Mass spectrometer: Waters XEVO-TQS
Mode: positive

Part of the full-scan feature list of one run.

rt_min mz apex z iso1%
4.67 59.587 1.9e7 - -
4.67 60.356 1.5e7 - -
4.67 59.523 1.3e7 - -
4.67 59.459 1.2e7 - -
4.67 179.602 1.1e7 - -
4.67 56.257 9.2e6 - -
4.67 144.252 8.3e6 - -
4.67 181.587 8.0e6 - -
4.67 173.519 6.5e6 - -
4.67 164.425 5.5e6 - -
4.67 222.123 5.2e6 - -
4.67 221.995 4.8e6 - -
4.67 83.156 4.6e6 - -
4.67 58.306 4.1e6 - -
4.67 221.675 3.7e6 - -
4.67 270.469 3.7e6 - -
4.67 61.253 3.2e6 - -
4.67 173.711 3.1e6 - -
4.67 453.979 3.1e6 - -
4.67 60.740 3.0e6 - -
4.67 266.115 3.0e6 - -
4.67 234.418 3.0e6 - -
4.67 189.080 3.0e6 - -
4.67 167.115 2.4e6 - -
4.67 150.464 2.3e6 - -
4.71 58.819 4.0e7 - -
4.71 59.331 3.5e7 - -
4.71 58.627 3.0e7 - -
4.71 145.469 2.9e7 - -
4.71 58.499 1.7e7 - -
4.71 147.454 1.3e7 - -
4.71 144.316 1.1e7 - -
4.71 56.129 1.1e7 - -
4.71 56.193 1.0e7 - -
4.71 55.745 9.8e6 - -
4.71 58.434 9.5e6 - -
4.71 55.681 8.5e6 - -
4.71 279.434 7.9e6 - -
4.71 55.616 7.4e6 - -
4.71 279.498 6.2e6 - -
4.71 58.370 5.7e6 - -
4.71 144.188 5.3e6 - -
4.71 173.647 5.2e6 - -
4.71 150.272 5.0e6 - -
4.71 143.292 4.9e6 - -
4.71 82.964 4.8e6 - -
4.71 222.059 4.7e6 - -
4.71 221.803 4.7e6 - -
4.71 83.220 4.5e6 - -
4.71 143.420 4.4e6 - -
4.71 61.124 4.2e6 - -
4.71 82.708 4.1e6 - -
4.71 453.787 3.9e6 - -
4.71 82.900 3.8e6 - -
4.71 60.612 3.5e6 - -
4.71 138.617 3.4e6 - -
4.71 251.003 3.2e6 - -
4.71 74.190 3.1e6 - -
4.71 182.420 3.0e6 - -
4.71 188.824 2.7e6 - -
4.71 125.232 2.6e6 - -
4.71 164.489 2.5e6 - -
4.74 146.302 1.2e7 - -
4.74 172.878 8.3e6 - -
4.74 189.272 4.3e6 - -
4.74 182.292 4.0e6 - -
4.74 181.780 3.6e6 - -
4.74 188.888 3.5e6 - -
4.74 124.848 2.9e6 - -
4.74 227.694 2.6e6 - -
4.74 130.035 2.2e6 - -
4.78 226.093 3.1e6 - -
4.81 177.937 3.6e6 - -
4.81 336.935 3.3e6 - -
4.81 452.763 3.3e6 - -
4.81 189.208 3.0e6 - -
4.84 235.378 5.8e6 - -
4.84 139.513 5.6e6 - -
4.84 139.706 5.6e6 - -
4.84 139.834 5.4e6 - -
4.84 235.122 5.2e6 - -
4.84 140.026 5.1e6 - -
4.84 139.577 5.0e6 - -
4.84 235.314 4.0e6 - -
4.84 234.994 3.6e6 - -
4.84 234.930 3.5e6 - -
4.84 235.058 3.5e6 - -
4.84 278.538 3.3e6 - -
4.84 235.250 3.3e6 - -
4.88 140.218 5.9e6 - -
4.88 140.282 5.9e6 - -
4.88 140.090 5.0e6 - -
4.88 194.907 4.4e6 - -
4.88 265.923 3.3e6 - -
4.88 336.999 3.2e6 - -
4.88 265.859 3.1e6 - -
4.91 254.205 1.3e7 - -
4.91 254.269 1.3e7 - -
4.91 254.141 1.3e7 - -
4.91 254.077 1.2e7 - -
4.91 254.397 1.2e7 - -
4.91 253.949 1.1e7 - -
4.91 254.333 1.1e7 - -
4.91 254.013 9.6e6 - -
4.91 254.461 9.5e6 - -
4.91 254.525 7.7e6 - -
4.91 253.821 7.6e6 - -
4.91 253.885 7.3e6 - -
4.91 254.589 6.9e6 - -
4.91 253.757 6.7e6 - -
4.91 139.898 5.7e6 - -
4.91 452.827 4.6e6 - -
4.91 254.653 4.1e6 - -
4.91 194.843 4.0e6 - -
4.91 266.179 3.5e6 - -
4.91 265.795 2.6e6 - -
4.91 226.029 2.3e6 - -
4.95 453.659 4.3e6 - -
4.95 267.396 3.2e6 - -
4.95 285.197 2.7e6 - -
4.98 173.198 8.9e6 - -
4.98 163.464 4.2e6 - -
4.98 337.191 4.0e6 - -
4.98 336.807 3.8e6 - -
4.98 128.755 3.7e6 - -
4.98 127.666 3.7e6 - -
4.98 199.326 3.7e6 - -
4.98 149.632 3.6e6 - -
4.98 233.265 3.3e6 - -
4.98 174.223 2.9e6 - -
4.98 194.779 2.9e6 - -
5.01 59.331 3.8e7 - -
5.01 60.036 2.2e7 - -
5.01 179.474 2.0e7 - -
5.01 144.316 1.6e7 - -
5.01 59.587 1.4e7 - -
5.01 146.302 1.4e7 - -
5.01 179.538 1.4e7 - -
5.01 181.523 1.0e7 - -
5.01 58.434 9.7e6 - -
5.01 179.602 7.9e6 - -
5.01 181.587 6.9e6 - -
5.01 128.114 6.5e6 - -
5.01 178.321 5.5e6 - -
5.01 222.379 4.9e6 - -
5.01 128.562 4.7e6 - -
5.01 147.647 4.6e6 - -
5.01 189.144 4.6e6 - -
5.01 55.424 4.5e6 - -
5.01 82.708 4.3e6 - -
5.01 222.059 3.9e6 - -
5.01 233.329 3.9e6 - -
5.01 181.651 3.6e6 - -
5.01 251.131 3.3e6 - -
5.01 129.075 3.0e6 - -
5.01 265.731 2.8e6 - -
5.01 58.306 2.8e6 - -
5.01 265.603 2.6e6 - -
5.05 59.075 4.9e7 - -
5.05 59.203 4.4e7 - -
5.05 59.267 4.1e7 - -
5.05 145.469 4.0e7 - -
5.05 59.395 2.8e7 - -
5.05 60.164 2.1e7 - -
5.05 60.356 1.5e7 - -
5.05 59.459 1.4e7 - -
5.05 56.065 1.1e7 - -
5.05 144.252 1.1e7 - -
5.05 147.519 1.1e7 - -
5.05 56.257 1.1e7 - -
5.05 55.681 1.0e7 - -
5.05 173.134 8.4e6 - -
5.05 180.371 7.3e6 - -
5.05 164.233 5.9e6 - -
5.05 142.908 5.5e6 - -
5.05 111.207 5.3e6 - -
5.05 179.858 4.7e6 - -
5.05 222.187 4.6e6 - -
5.05 111.399 4.5e6 - -
5.05 82.836 4.4e6 - -
5.05 180.307 4.4e6 - -
5.05 221.867 4.0e6 - -
5.05 222.251 4.0e6 - -
5.05 150.144 4.0e6 - -
5.05 111.335 3.9e6 - -
5.05 188.183 3.4e6 - -
5.05 173.711 3.3e6 - -
5.05 238.260 3.2e6 - -
5.05 337.319 3.0e6 - -
5.08 58.947 4.8e7 - -
5.08 58.819 4.8e7 - -
5.08 58.883 4.6e7 - -
5.08 58.691 3.9e7 - -
5.08 58.627 3.7e7 - -
5.08 58.563 2.5e7 - -
5.08 147.454 2.3e7 - -
5.08 145.533 2.1e7 - -
5.08 60.292 1.8e7 - -
5.08 56.001 1.5e7 - -
5.08 56.193 1.3e7 - -
